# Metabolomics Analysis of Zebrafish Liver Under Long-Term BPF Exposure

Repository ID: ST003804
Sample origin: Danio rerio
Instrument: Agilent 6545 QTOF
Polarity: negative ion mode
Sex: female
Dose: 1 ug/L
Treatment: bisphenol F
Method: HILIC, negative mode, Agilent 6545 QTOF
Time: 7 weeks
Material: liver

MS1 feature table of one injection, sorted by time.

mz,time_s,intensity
81.0,299,3.4e2
111.0,300,3.3e2
209.0,300,3.0e2
228.0,302,3.6e2
163.0,306,4.0e2
143.1,308,3.2e2
309.0,309,4.4e2
161.0,311,3.6e2
237.1,312,4.4e2
189.0,314,4.1e2
293.1,314,3.8e2
111.0,314,3.2e2
169.1,316,3.6e2
187.1,317,3.4e2
229.1,318,3.7e2
272.9,319,4.1e2
560.9,319,3.6e2
311.2,319,2.6e2
175.0,322,4.3e2
273.1,322,4.2e2
157.1,323,3.7e2
143.1,324,4.3e2
339.0,324,3.9e2
140.1,324,3.9e2
117.0,325,3.2e2
190.0,328,4.1e2
387.0,328,3.2e2
317.0,330,4.2e2
130.0,331,3.6e2
85.0,331,3.2e2
81.0,333,3.7e2
101.0,334,3.7e2
121.0,335,3.7e2
278.1,335,3.2e2
154.0,336,4.2e2
125.9,339,2.9e2
429.1,340,4.3e2
486.1,340,3.2e2
145.1,340,3.1e2
123.9,340,3.1e2
97.0,340,3.0e2
95.0,341,2.8e2
402.0,342,3.7e2
455.1,345,3.6e2
189.0,347,3.3e2
248.1,348,4.3e2
157.1,348,3.3e2
463.1,349,3.6e2
173.1,349,3.2e2
201.0,350,3.2e2
87.0,351,4.1e2
254.0,351,3.3e2
190.0,352,3.6e2
293.2,352,3.5e2
111.0,354,4.4e2
169.1,354,3.4e2
473.2,354,3.0e2
546.2,354,2.9e2
175.1,357,2.9e2
345.1,358,3.6e2
189.0,358,3.1e2
160.1,359,4.4e2
143.1,365,3.4e2
358.0,368,3.4e2
374.0,370,4.1e2
302.1,371,4.0e2
157.1,372,2.7e2
999.1,374,4.2e2
404.1,380,3.8e2
196.0,380,3.6e2
105.9,383,3.5e2
157.1,384,3.3e2
157.1,384,3.2e2
103.0,384,2.9e2
128.0,387,4.3e2
187.0,388,4.1e2
101.1,389,2.7e2
267.1,392,3.8e2
173.0,392,2.6e2
101.0,395,4.1e2
263.1,397,3.3e2
560.9,397,3.1e2
237.1,397,2.4e2
446.1,398,4.2e2
87.0,401,4.4e2
252.0,402,4.2e2
324.1,402,3.4e2
121.0,402,2.9e2
171.0,402,2.8e2
157.1,404,2.9e2
189.0,405,3.8e2
272.1,408,4.0e2
342.1,410,3.1e2
969.2,411,3.3e2
446.1,412,3.2e2
516.2,414,3.7e2
87.0,416,3.3e2
145.0,418,4.0e2
105.9,424,3.7e2
200.1,426,3.8e2
73.0,428,3.0e2
115.1,431,4.0e2
121.0,432,3.1e2
166.1,433,3.3e2
560.9,433,2.5e2
191.0,434,2.7e2
157.1,434,2.5e2
270.0,436,4.1e2
827.2,436,4.0e2
105.9,436,3.9e2
173.0,436,3.8e2
177.0,436,3.5e2
96.0,437,3.6e2
194.9,437,3.2e2
83.0,438,3.9e2
85.0,438,3.0e2
160.0,441,2.9e2
281.1,444,3.1e2
96.0,444,3.0e2
930.2,445,2.6e2
549.2,447,4.4e2
445.0,451,4.2e2
174.9,455,3.6e2
157.1,455,2.9e2
254.9,458,4.3e2
305.0,458,3.3e2
143.1,459,2.8e2
322.0,460,4.3e2
763.2,464,4.1e2
306.1,465,2.6e2
445.1,468,4.3e2
161.0,470,3.4e2
115.1,472,4.2e2
149.0,481,4.4e2
96.0,481,3.9e2
85.0,481,3.4e2
166.1,482,2.4e2
83.0,483,4.4e2
117.0,486,2.5e2
143.9,488,3.2e2
80.0,490,3.8e2
252.9,490,3.8e2
372.0,493,3.7e2
742.1,493,3.2e2
143.1,500,3.1e2
167.0,506,2.9e2
436.8,517,3.0e2
276.9,520,4.1e2
320.8,520,3.4e2
81.0,521,3.3e2
85.0,527,4.2e2
143.1,530,2.9e2
157.1,534,2.9e2
97.0,539,3.4e2
339.9,545,3.3e2
191.0,570,2.9e2
166.1,570,2.7e2
85.0,584,2.7e2
145.0,589,3.5e2
97.0,591,4.3e2
191.0,597,3.1e2
560.9,597,2.5e2
81.0,600,3.0e2
143.1,603,2.9e2
157.1,606,2.4e2
97.0,608,3.7e2
560.9,616,2.9e2
81.0,619,3.1e2
85.0,624,2.9e2
174.0,632,4.0e2
97.0,632,3.9e2
81.0,633,3.8e2
339.9,657,3.8e2
157.0,657,3.1e2
293.2,661,4.3e2
115.1,661,3.6e2
97.0,677,3.7e2
560.9,685,2.9e2
115.1,690,3.2e2
560.9,697,2.9e2
81.0,698,2.4e2
97.0,699,3.5e2
194.9,702,2.8e2
143.1,704,3.1e2
97.0,709,4.0e2
560.9,712,2.8e2
143.1,718,2.8e2
560.9,727,2.8e2
81.0,732,3.3e2
115.1,740,3.3e2
339.9,742,3.0e2
250.0,746,2.9e2
115.1,763,3.4e2
89.0,764,2.8e2
97.0,791,3.5e2
81.0,815,2.6e2
293.2,843,2.9e2
115.1,867,2.8e2
337.9,880,2.3e2
293.2,883,2.9e2
133.0,887,2.9e2
115.1,891,2.6e2
123.9,892,3.1e2
337.9,901,2.9e2
123.9,939,3.0e2
96.0,957,4.2e2
97.0,959,3.5e2
246.0,966,2.7e2
196.0,970,3.0e2
325.0,972,3.2e2
103.0,977,2.8e2
183.0,979,3.8e2
196.0,979,3.5e2
265.0,980,3.0e2
103.0,985,3.6e2
246.0,988,3.0e2
281.0,991,3.9e2
491.0,992,3.1e2
95.0,995,2.3e2
103.0,1005,3.8e2
85.0,1013,3.1e2
183.0,1026,3.4e2
281.0,1027,3.3e2
85.0,1035,3.5e2
281.0,1038,3.5e2
196.0,1038,3.5e2
183.0,1048,3.3e2
246.0,1050,2.6e2
85.0,1055,3.7e2
281.0,1061,3.1e2
491.0,1064,3.4e2
183.0,1076,2.5e2
281.0,1078,3.4e2
95.0,1079,3.6e2
85.0,1080,3.2e2
129.0,1081,2.8e2
325.0,1082,3.1e2
246.0,1093,2.8e2
265.0,1105,3.1e2
491.0,1110,3.7e2
95.0,1113,3.2e2
196.0,1122,3.4e2
246.0,1127,3.3e2
183.0,1133,2.7e2
103.0,1135,3.3e2
325.0,1138,2.8e2
103.0,1149,3.4e2
85.0,1161,2.9e2
95.0,1170,3.0e2
85.0,1172,3.8e2
196.0,1182,3.4e2
325.0,1184,3.0e2
491.0,1186,3.3e2
325.0,1205,3.6e2
95.0,1214,3.3e2
103.0,1215,4.0e2
246.0,1220,3.2e2
495.0,1222,2.6e2
265.0,1232,2.7e2
85.0,1234,3.0e2
196.0,1236,3.7e2
246.0,1237,2.6e2
957.0,1238,3.0e2
183.0,1240,2.5e2
103.0,1241,3.0e2
491.0,1247,3.2e2
95.0,1265,2.8e2
957.0,1267,2.3e2
85.0,1268,3.7e2
129.0,1270,2.6e2
196.0,1273,3.4e2
265.0,1274,2.3e2
491.0,1292,2.8e2
103.0,1302,3.6e2
95.0,1304,2.8e2
196.0,1313,2.8e2
246.0,1313,2.7e2
265.0,1319,2.6e2
95.0,1334,3.7e2
246.0,1336,3.1e2
196.0,1341,2.5e2
95.0,1348,3.5e2
103.0,1348,3.0e2
196.0,1352,2.6e2
85.0,1361,3.7e2
491.0,1363,3.3e2
183.0,1366,3.4e2
103.0,1366,3.2e2
246.0,1372,3.1e2
196.0,1377,3.8e2
85.0,1379,3.2e2
325.0,1380,2.7e2
85.0,1391,3.1e2
957.0,1391,2.9e2
196.0,1395,3.2e2
95.0,1410,3.5e2
491.0,1418,3.1e2
196.0,1419,3.0e2
957.0,1423,3.0e2
129.0,1432,2.6e2
